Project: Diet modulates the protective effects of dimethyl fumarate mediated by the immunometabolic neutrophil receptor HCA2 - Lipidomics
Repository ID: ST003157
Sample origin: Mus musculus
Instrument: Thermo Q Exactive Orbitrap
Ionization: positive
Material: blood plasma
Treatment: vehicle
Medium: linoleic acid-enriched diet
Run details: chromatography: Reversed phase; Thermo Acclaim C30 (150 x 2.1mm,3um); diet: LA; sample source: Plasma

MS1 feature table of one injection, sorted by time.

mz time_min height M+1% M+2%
754.654 16.52 7.2e5 55 -
975.753 16.52 4.3e5 - -
973.742 16.52 3.2e5 - -
495.440 16.57 8.0e6 35 5
612.607 16.57 4.0e6 42 9
1318.232 16.57 2.9e6 99 43
841.716 16.57 2.8e6 55 -
824.647 16.57 1.4e6 54 -
577.516 16.57 6.9e5 - -
1197.844 16.57 6.4e5 83 37
1342.074 16.57 4.9e5 71 -
264.268 16.57 4.9e5 - -
1175.863 16.57 3.8e5 73 -
1023.759 16.57 3.7e5 - -
738.599 16.57 3.4e5 - -
892.636 16.57 2.9e5 - -
1335.175 16.61 6.5e6 88 45
760.621 16.61 6.3e6 47 14
521.456 16.61 5.1e6 39 -
749.547 16.61 4.9e6 51 13
744.592 16.61 2.8e6 56 -
727.566 16.61 2.5e6 61 18
703.527 16.61 2.2e6 48 15
619.602 16.61 2.0e6 45 -
383.315 16.61 1.7e6 26 -
856.676 16.61 1.6e6 51 -
850.671 16.61 1.6e6 53 -
782.603 16.61 1.3e6 52 -
803.700 16.61 1.1e6 64 19
804.585 16.61 1.0e6 41 -
810.681 16.61 8.5e5 - -
686.584 16.61 5.4e5 - -
863.697 16.61 4.6e5 40 -
1398.166 16.61 4.0e5 81 -
723.624 16.61 3.8e5 - -
724.619 16.61 3.6e5 - -
707.678 16.61 3.6e5 53 -
706.680 16.61 3.5e5 - -
772.623 16.61 2.5e5 - -
1352.117 16.66 2.5e6 95 45
787.639 16.66 4.8e5 - -
654.640 16.69 4.0e6 50 -
852.683 16.69 3.9e6 53 -
519.441 16.69 3.8e6 34 -
870.694 16.69 3.7e6 52 18
676.621 16.69 3.4e6 42 10
491.409 16.69 2.5e6 36 -
1361.191 16.69 1.8e6 - -
736.645 16.69 1.4e6 45 -
1378.133 16.69 1.3e6 110 -
749.640 16.69 6.1e5 - -
750.636 16.69 5.9e5 - -
1315.171 16.69 5.6e5 87 -
1000.770 16.69 3.7e5 - -
1341.185 16.69 3.4e5 - -
644.595 16.74 1.3e7 46 10
604.603 16.74 8.9e6 41 11
622.613 16.74 4.2e6 41 -
729.543 16.74 2.4e6 45 19
854.697 16.74 2.2e6 45 -
1283.144 16.74 1.5e6 94 -
1404.150 16.74 1.3e6 96 -
1266.201 16.74 1.2e6 - -
586.592 16.74 1.1e6 38 -
810.638 16.74 1.1e6 59 -
918.695 16.74 1.1e6 - -
763.584 16.74 6.7e5 67 -
636.629 16.74 6.4e5 42 -
874.666 16.74 6.3e5 39 -
892.677 16.74 6.2e5 72 -
1368.204 16.74 5.9e5 - -
660.568 16.74 3.1e5 - -
781.558 16.74 2.7e5 - -
803.637 16.74 2.1e5 - -
905.670 16.79 1.1e7 52 16
973.657 16.79 3.3e6 55 15
1041.645 16.79 2.2e6 50 20
1459.289 16.79 2.1e6 85 -
818.664 16.79 1.4e6 57 -
922.660 16.79 1.2e6 53 -
1630.392 16.79 1.1e6 96 -
919.691 16.79 1.0e6 - -
895.640 16.79 8.8e5 53 50
1177.621 16.79 8.1e5 52 17
987.675 16.79 6.1e5 55 -
778.609 16.79 5.9e5 45 -
758.628 16.79 5.9e5 - -
1245.031 16.79 5.8e5 145 -
1024.772 16.79 5.7e5 87 -
1055.663 16.79 5.4e5 66 -
1123.651 16.79 5.2e5 52 -
920.708 16.79 5.1e5 70 -
963.629 16.79 4.5e5 58 50
840.644 16.79 4.1e5 39 -
1191.636 16.79 4.0e5 54 -
874.749 16.79 3.9e5 - -
1031.614 16.79 3.6e5 68 47
1313.017 16.79 3.6e5 125 -
872.177 16.79 3.5e5 - -
798.693 16.79 3.1e5 - -
906.173 16.79 3.1e5 - -
1279.025 16.79 3.1e5 224 -
974.159 16.79 2.6e5 - -
1126.621 16.79 2.4e5 - -
940.670 16.79 2.3e5 - -
1194.607 16.79 2.1e5 - -
1652.375 16.85 2.7e6 110 60
1109.633 16.85 1.6e6 51 22
853.654 16.85 1.0e6 60 -
866.661 16.85 9.0e5 54 -
838.184 16.85 8.2e5 - -
1173.845 16.85 5.2e5 86 -
990.647 16.85 5.1e5 36 -
547.472 16.85 4.7e5 - -
948.741 16.85 4.2e5 - -
1058.632 16.85 3.6e5 66 -
1245.607 16.85 3.5e5 63 -
1347.509 16.85 3.3e5 - -
934.648 16.85 2.8e5 65 -
1007.646 16.85 2.6e5 - -
1099.604 16.85 2.3e5 63 -
844.679 16.89 4.1e6 55 18
998.757 16.89 6.2e5 61 -
904.715 16.89 4.3e5 73 -
986.778 16.89 2.4e5 - -
1649.374 16.93 2.0e6 110 64
1048.796 16.93 2.5e5 60 -
1525.259 16.93 2.5e5 - -
812.700 16.96 1.2e7 53 15
632.635 16.96 7.0e6 46 11
1647.375 16.96 1.4e6 - -
614.624 16.96 1.1e6 44 -
902.666 16.96 8.7e5 47 15
1038.643 16.96 4.4e5 61 -
1625.393 16.96 2.8e5 - -
842.697 16.96 2.4e5 69 -
1106.630 16.96 2.2e5 65 -
970.652 16.96 2.1e5 60 -
892.640 16.96 2.1e5 63 -
753.581 17.00 2.4e5 - -
1487.244 17.00 2.2e5 - -
920.313 17.04 3.9e6 91 78
672.629 17.04 2.9e6 49 11
650.646 17.04 2.5e6 48 11
630.620 17.04 8.4e5 50 -
453.394 17.04 4.8e5 29 -
950.760 17.04 4.5e5 58 30
648.631 17.04 4.5e5 - -
1325.192 17.04 3.6e5 70 -
1328.123 17.04 2.9e5 81 -
698.630 17.04 2.8e5 44 -
675.555 17.07 6.2e6 44 10
894.697 17.07 4.0e6 57 23
739.586 17.07 3.8e6 51 13
670.599 17.07 3.2e6 44 -
734.631 17.07 2.7e6 49 -
691.530 17.07 5.4e5 43 -
916.679 17.07 4.9e5 53 -
755.560 17.07 4.6e5 49 22
517.426 17.07 4.5e5 35 -
789.602 17.14 1.1e7 54 15
784.648 17.14 1.0e7 52 15
805.577 17.14 1.9e6 60 24
1000.777 17.14 7.4e5 67 27
701.572 17.14 7.3e5 45 15
841.719 17.14 6.9e5 35 -
767.621 17.14 6.0e5 55 13
567.442 17.14 4.8e5 42 -
696.616 17.14 4.7e5 48 -
825.665 17.14 3.1e5 - -
827.671 17.14 2.2e5 - -
846.640 17.17 3.0e5 43 17
646.613 17.21 2.6e6 45 -
624.631 17.21 1.8e6 43 9
812.656 17.21 7.0e5 50 -
606.620 17.21 4.6e5 51 -
644.637 17.21 4.4e5 41 -
1055.302 17.21 3.4e5 88 59
1054.301 17.21 3.2e5 - -
834.639 17.21 2.0e5 - -
684.629 17.24 8.8e5 47 12
662.647 17.24 2.1e5 43 -
747.631 17.31 3.0e6 52 15
769.613 17.31 2.8e6 56 16
785.589 17.31 7.9e5 - -
477.338 17.31 6.1e5 38 -
761.629 17.31 5.8e5 48 12
485.400 17.31 4.7e5 34 -
792.689 17.31 4.5e5 61 -
764.658 17.31 3.2e5 62 -
756.673 17.31 2.8e5 48 -
819.726 17.31 2.6e5 18 -
806.679 17.31 2.4e5 42 -
870.697 17.34 4.4e6 56 17
892.679 17.34 4.9e5 53 -
733.614 17.34 3.5e5 - -
727.587 17.34 3.4e5 49 100
751.625 17.34 2.7e5 58 -
976.778 17.34 2.4e5 58 -
722.633 17.34 2.2e5 54 -
840.705 17.34 2.2e5 - -
690.638 17.38 6.4e6 48 12
668.656 17.38 6.1e6 47 12
650.646 17.38 9.0e5 44 20
986.760 17.38 4.6e5 66 -
836.697 17.38 4.3e5 - -
1405.236 17.38 3.1e5 107 76
1008.741 17.38 2.6e5 62 27
1358.289 17.38 2.2e5 87 -
706.613 17.38 2.1e5 37 -
618.620 17.41 1.0e7 44 10
636.630 17.41 4.8e6 48 -
1294.236 17.41 1.9e6 95 38
600.609 17.41 1.1e6 42 9
1326.262 17.41 9.6e5 91 42
674.586 17.41 5.2e5 52 -
742.670 17.41 3.8e5 50 -
695.679 17.41 2.9e5 41 -
906.733 17.41 2.5e5 61 -
1012.774 17.43 2.7e5 - -
694.683 17.43 2.1e5 - -
705.580 17.46 3.8e5 45 -
1401.225 17.49 8.9e5 95 -
781.576 17.52 1.8e6 - -
851.698 17.52 1.3e6 56 -
543.440 17.52 7.7e5 - -
788.675 17.52 5.7e5 - -
919.686 17.52 4.3e5 - -
848.693 17.54 1.4e6 55 -
786.637 17.54 4.6e5 - -
829.715 17.59 9.7e6 44 13
1432.173 17.59 2.8e6 85 -
858.692 17.59 1.2e6 - -
939.787 17.59 7.7e5 - -
1372.119 17.63 8.1e6 92 54
684.709 17.63 2.0e6 - -
962.753 17.63 2.0e6 59 -
893.526 17.63 1.9e6 56 -
1492.120 17.63 1.5e6 85 -
808.699 17.63 1.1e6 - -
1029.502 17.63 7.9e5 - -
727.664 17.63 7.2e5 - -
755.651 17.63 6.9e5 - -
826.545 17.63 6.7e5 - -
879.701 17.63 5.5e5 - -
664.456 17.63 5.0e5 - -
282.278 17.63 4.8e5 - -
725.638 17.66 6.9e6 57 16
757.554 17.66 6.7e6 52 -
1424.132 17.66 4.7e6 79 39
634.647 17.66 3.0e6 35 -
856.714 17.66 2.4e6 74 -
1357.322 17.66 2.3e6 - -
339.032 17.66 1.3e6 51 -
789.619 17.66 1.2e6 - -
988.769 17.66 1.2e6 - -
339.283 17.66 1.2e6 - -
811.601 17.66 1.1e6 - -
1441.122 17.66 1.0e6 98 -
627.532 17.66 9.8e5 - -
787.640 17.66 9.8e5 - -
896.709 17.66 9.2e5 - -
1176.852 17.66 7.6e5 - -
782.683 17.66 7.6e5 - -
774.638 17.66 7.3e5 - -
801.682 17.66 6.4e5 - -
748.528 17.66 5.6e5 - -
301.748 17.66 5.1e5 - -
603.533 17.66 4.6e5 - -
338.341 17.66 3.3e5 - -
997.329 17.71 1.0e6 - -
771.568 17.71 6.4e5 - -
570.546 17.71 4.8e5 - -
843.697 17.71 3.7e5 - -
731.556 17.75 4.9e6 46 18
1398.135 17.75 2.0e6 91 -
788.651 17.75 1.2e6 54 -
826.710 17.75 1.2e6 65 -
825.541 17.75 1.2e6 - -
783.572 17.75 1.1e6 - -
629.376 17.75 8.6e5 - -
740.668 17.75 6.1e5 - -
1403.223 17.80 2.7e6 90 45
465.393 17.80 2.0e6 38 -
1327.201 17.80 1.3e6 99 -
608.632 17.80 1.3e6 30 -
1272.127 17.80 1.2e6 103 -
1298.140 17.80 9.8e5 - -
620.633 17.80 9.4e5 44 -
1365.219 17.80 8.3e5 120 -
1128.313 17.80 5.2e5 - -
1131.313 17.80 4.1e5 - -
961.783 17.80 3.8e5 - -
878.698 17.80 3.1e5 - -
632.566 17.80 2.6e5 - -
1434.194 17.83 1.0e7 101 49
638.643 17.83 3.8e6 48 -
549.487 17.83 3.1e6 48 -
660.625 17.83 1.4e6 - -
1429.238 17.83 9.1e5 94 -
858.724 17.83 3.2e5 - -
566.559 17.83 2.2e5 - -
757.573 17.87 8.6e6 56 22
764.675 17.87 4.4e6 52 15
523.472 17.87 3.7e6 37 7
778.664 17.87 1.7e6 39 22
605.547 17.87 1.6e6 40 -
777.671 17.87 1.4e6 - -
809.586 17.87 1.3e6 - -
1455.255 17.87 1.2e6 109 -
719.618 17.87 1.1e6 52 21
1324.159 17.87 8.7e5 95 -
945.563 17.87 5.7e5 56 -
1476.183 17.87 5.0e5 97 58
1002.789 17.87 4.8e5 56 -
804.683 17.87 4.0e5 46 -
799.560 17.87 3.4e5 64 -
1149.522 17.87 2.5e5 - -
841.690 17.87 2.5e5 - -
1459.200 17.87 2.1e5 - -
786.659 17.90 7.3e6 58 16
791.615 17.90 4.9e6 58 -
547.471 17.90 2.3e6 35 -
491.409 17.90 1.4e6 29 -
1510.225 17.90 8.9e5 98 51
807.590 17.90 5.2e5 - -
1013.549 17.90 4.9e5 - -
569.456 17.90 3.2e5 50 -
383.315 17.90 3.2e5 - -
1081.536 17.90 2.7e5 - -
826.578 17.90 2.6e5 - -
830.698 17.92 3.9e6 55 17
808.585 17.92 5.2e5 - -
852.681 17.92 4.7e5 51 -
1486.228 17.92 2.9e5 - -
1102.843 17.92 2.5e5 80 -
1040.825 17.92 2.3e5 77 -
922.721 17.92 2.1e5 - -
682.671 17.95 6.1e5 56 -
704.652 17.95 4.3e5 49 -
897.712 17.95 4.0e5 - -
884.709 17.95 3.3e5 73 -
1422.191 17.95 2.9e5 89 -
1431.176 17.95 2.5e5 - -
838.666 17.95 2.2e5 - -
709.553 17.95 2.0e5 - -
1391.238 17.99 8.9e6 98 47
1322.265 17.99 5.3e6 94 47
614.624 17.99 3.3e6 46 10
1339.206 17.99 2.8e6 85 43
1365.223 17.99 1.5e6 95 -
1353.222 17.99 5.8e5 101 40
898.725 17.99 4.5e5 53 -
709.695 17.99 4.4e5 53 -
708.697 17.99 4.3e5 - -
602.623 17.99 4.1e5 58 -
740.615 17.99 3.8e5 - -
264.268 17.99 3.5e5 - -
1368.235 17.99 2.1e5 - -
876.591 17.99 2.1e5 - -
688.601 18.03 7.5e5 - -
575.504 18.03 3.8e5 39 -
1014.809 18.03 2.9e5 77 -
1006.783 18.03 2.8e5 73 36
944.578 18.03 2.8e5 - -
672.581 18.03 2.4e5 - -
1417.255 18.07 8.6e5 93 48
880.715 18.07 6.2e5 59 -
735.569 18.07 4.5e5 - -
1361.208 18.07 2.5e5 103 67
545.457 18.10 6.2e5 39 -
888.709 18.10 6.1e5 61 -
862.712 18.10 5.8e5 47 -
893.664 18.10 5.7e5 44 -
978.791 18.10 4.6e5 62 20
795.633 18.10 2.0e5 - -
657.582 18.10 2.0e5 47 -
846.696 18.13 1.6e6 53 17
843.733 18.13 1.1e6 54 16
721.580 18.13 6.9e5 43 -
699.598 18.13 6.5e5 45 -
745.636 18.13 3.0e5 53 27
1128.859 18.13 2.7e5 66 -
711.570 18.16 2.3e6 53 13
837.655 18.16 3.4e5 - -
671.577 18.16 2.2e5 - -
703.586 18.19 1.0e7 48 12
481.426 18.19 2.0e6 33 5
719.560 18.19 8.9e5 42 -
1384.183 18.19 5.0e5 102 46
971.712 18.19 3.3e5 67 26
453.394 18.19 2.8e5 32 -
1448.215 18.19 2.8e5 91 45
1392.167 18.19 2.0e5 113 67
698.631 18.21 8.0e6 46 12
872.711 18.21 3.8e6 57 16
729.602 18.21 3.8e6 52 13
724.646 18.21 3.2e6 50 17
833.607 18.21 1.8e6 66 27
507.442 18.21 8.1e5 33 -
